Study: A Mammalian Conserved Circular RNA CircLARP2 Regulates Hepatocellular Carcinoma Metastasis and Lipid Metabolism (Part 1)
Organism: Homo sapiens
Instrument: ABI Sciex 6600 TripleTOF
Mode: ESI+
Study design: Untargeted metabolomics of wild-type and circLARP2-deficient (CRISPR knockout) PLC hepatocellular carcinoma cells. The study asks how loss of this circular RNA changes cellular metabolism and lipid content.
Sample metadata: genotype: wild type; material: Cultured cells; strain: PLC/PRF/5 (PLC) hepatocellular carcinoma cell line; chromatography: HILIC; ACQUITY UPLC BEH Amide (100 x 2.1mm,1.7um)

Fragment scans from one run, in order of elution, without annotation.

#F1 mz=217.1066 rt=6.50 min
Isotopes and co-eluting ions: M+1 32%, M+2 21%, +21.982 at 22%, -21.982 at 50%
- 33-100%: 43.0535,44.0504,45.0531,70.0611,83.0476,84.0830,98.9801,101.0557,127.0792

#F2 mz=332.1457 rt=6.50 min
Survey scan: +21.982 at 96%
- 33-100%: 86.0999,104.1042,124.9968
- 8-33%: 60.0775,155.0819,184.0625,184.0740

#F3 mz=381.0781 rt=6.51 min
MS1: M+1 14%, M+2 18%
- 33-100%: 70.0669,168.0157,180.0034,182.0150,226.0660,262.0712,276.0592,291.0697,365.1088

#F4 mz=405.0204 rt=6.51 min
- 33-100%: 112.0857,116.0674,175.1164,205.9595,219.0788,249.9487,251.9544,285.1094,315.0908,375.1302,387.2066,405.0180
- 8-33%: 70.0634,74.0640,129.1022,156.0669,176.0642,185.0915,187.0755,205.9877,219.0913,235.9757,252.0079,259.1268,266.9712,285.0951,292.1327,310.1416,333.1036,361.0255,361.1964,387.1679,387.1817

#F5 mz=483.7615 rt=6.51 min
- 33-100%: 114.0521,153.0638,186.0813,432.2683

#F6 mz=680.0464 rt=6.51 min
- 33-100%: 350.9981,544.9881,680.0435
- 8-33%: 216.0196,275.9985,332.9933,374.0233,374.0558,392.0273,412.9266,430.9429,430.9662,496.9668,523.0151,526.9625,526.9819,545.0472,662.0179

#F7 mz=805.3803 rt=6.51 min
- 33-100%: 805.3900
- 8-33%: 350.9850,568.2269,650.0615,761.4258

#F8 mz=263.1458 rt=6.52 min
- 33-100%: 109.0273,204.0963,246.1223

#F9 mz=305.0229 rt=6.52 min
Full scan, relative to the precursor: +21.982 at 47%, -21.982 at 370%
- 33-100%: 305.1555

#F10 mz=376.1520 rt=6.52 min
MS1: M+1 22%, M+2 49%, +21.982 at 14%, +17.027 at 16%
- 33-100%: 70.0611,153.1020,200.0374,201.1160

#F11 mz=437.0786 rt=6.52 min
- 33-100%: 200.0413,200.0552,260.0414
- 8-33%: 129.1006,350.1325,355.1118,407.0680

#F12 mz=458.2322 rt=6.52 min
- 33-100%: 105.1204,116.0704,221.0090,221.0236,222.0171,280.0802,280.1037,281.0876,343.1602,361.1991,458.2313

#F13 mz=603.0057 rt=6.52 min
- 33-100%: 70.0622,70.0693,86.0947,114.0491,120.0754,326.1312,373.7216,501.2740,533.3300,536.2579,537.2769,571.2960,571.3296,572.3141,572.3478

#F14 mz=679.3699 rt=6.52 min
- 33-100%: 679.3437,679.3766,679.3986
- 8-33%: 679.1899,679.2668,679.4463,679.6661,679.6954,679.7540

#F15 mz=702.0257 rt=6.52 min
- 33-100%: 280.0943,351.0008

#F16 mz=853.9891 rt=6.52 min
- 33-100%: 853.9766,854.0012
- 8-33%: 699.2248,702.3272

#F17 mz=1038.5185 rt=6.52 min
- 33-100%: 1038.5270
- 0-8%: 853.9561,1035.2645

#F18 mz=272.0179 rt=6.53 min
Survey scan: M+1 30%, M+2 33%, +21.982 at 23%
- 33-100%: 83.0605,150.9882,165.9929,168.0049,168.0177
- 8-33%: 138.9842,140.9859,140.9976,150.9762,165.9820,166.9937,179.0020

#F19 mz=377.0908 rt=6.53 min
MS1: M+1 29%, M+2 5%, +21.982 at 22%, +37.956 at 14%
- 33-100%: 200.0415
- 0-8%: 70.0658,169.1288,178.0538,198.9697,257.9588

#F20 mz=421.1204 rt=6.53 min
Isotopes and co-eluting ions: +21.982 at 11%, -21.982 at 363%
- 33-100%: 391.1183,421.1254
- 8-33%: 130.0492,177.0352,212.1053,235.0486,292.0729,331.0937,374.0698,391.0822

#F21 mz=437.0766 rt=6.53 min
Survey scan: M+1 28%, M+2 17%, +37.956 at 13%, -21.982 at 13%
- 33-100%: 200.0216,200.0355,251.0120,407.0627,407.1024,419.0891

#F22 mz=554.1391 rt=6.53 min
- 33-100%: 200.0435,377.0790,377.1008,399.0760

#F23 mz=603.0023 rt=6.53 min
- 33-100%: 56.0489,70.0658,104.0513,195.0840,249.0744,258.1440,280.0969,326.1315,360.1292,377.1827,497.2993,502.3069,533.3077,536.2584,554.2027,571.3133,572.2978,575.2970

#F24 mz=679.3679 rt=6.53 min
- 33-100%: 679.3699
- 0-8%: 126.0486,296.0779,468.7717,523.2309,603.3669

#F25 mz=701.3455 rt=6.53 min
- 33-100%: 464.1646,657.2906,657.3266

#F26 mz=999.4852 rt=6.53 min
- 33-100%: 701.3636,921.7762

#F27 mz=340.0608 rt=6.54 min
- 33-100%: 130.0524,162.0176

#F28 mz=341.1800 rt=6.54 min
- 33-100%: 155.0732,155.0820,192.0712,193.0520,200.0276,200.0335,234.0866,306.1089
- 8-33%: 70.0623,70.0776,116.0659,180.1054,209.0953,226.1443,323.1767

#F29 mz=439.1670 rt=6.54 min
- 33-100%: 245.1293,324.1019,439.1617

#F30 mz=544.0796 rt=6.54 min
- 33-100%: 70.0635,136.0576,169.1361,200.0355,348.0612,348.0901,367.1149,421.1628
- 8-33%: 133.0567,184.0703,227.1556,229.1146,276.0127,343.1995,348.0744,544.0803

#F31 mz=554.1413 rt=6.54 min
- 33-100%: 200.0435,297.0749,377.0790,377.1035,399.0732

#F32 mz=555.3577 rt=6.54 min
- 33-100%: 141.0994,216.0012,282.1703,377.0735,378.0783,397.1862,400.0956

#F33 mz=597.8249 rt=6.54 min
- 33-100%: 70.0646,72.0785,200.0335,280.1133,405.0070,405.1371,421.1109,421.1225,555.3611

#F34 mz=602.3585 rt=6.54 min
- 33-100%: 70.0682,86.0974,104.0484,532.2990,554.2259,571.2931,571.3066,571.3502
- 8-33%: 56.0552,127.0841,154.1001,155.0715,175.0849,195.0899,195.0977,203.0759,216.0094,326.1137,326.1365,327.1346,360.1559,364.1404,367.1202,406.1645,408.2430,418.2236,418.2495,423.1897,429.1453,442.2592,522.9256,522.9609,523.5910,532.3151,536.2225,584.2804

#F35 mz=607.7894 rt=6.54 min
- 33-100%: 70.0693,126.0533,178.0557,195.0801,195.0997,280.0969,413.2182,548.0239,602.3387,607.7897

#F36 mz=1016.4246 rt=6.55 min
- 33-100%: 1016.4254
- 0-8%: 216.0198,608.0427,861.0591,1012.7640

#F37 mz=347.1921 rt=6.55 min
- 33-100%: 74.0592,84.0804,129.1006,147.1110,192.0633,192.0808,201.1161,234.1295,347.1886

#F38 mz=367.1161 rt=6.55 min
- 33-100%: 168.0085
- 8-33%: 165.9928,250.0466,262.0645,277.0618,323.0603,323.0780
- 0-8%: 104.0096,104.9893,140.9942,146.0138,150.9761,178.9944,183.0117,205.0631,205.0711,214.0189,233.0256,235.0399,260.0461,306.0596,321.0429

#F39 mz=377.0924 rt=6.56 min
- 33-100%: 200.0414

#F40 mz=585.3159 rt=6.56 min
- 33-100%: 101.0699,104.0512,211.1505,221.0822,221.0989,230.1195,339.1865,375.1901,429.9809,438.2667,540.2746,567.2728
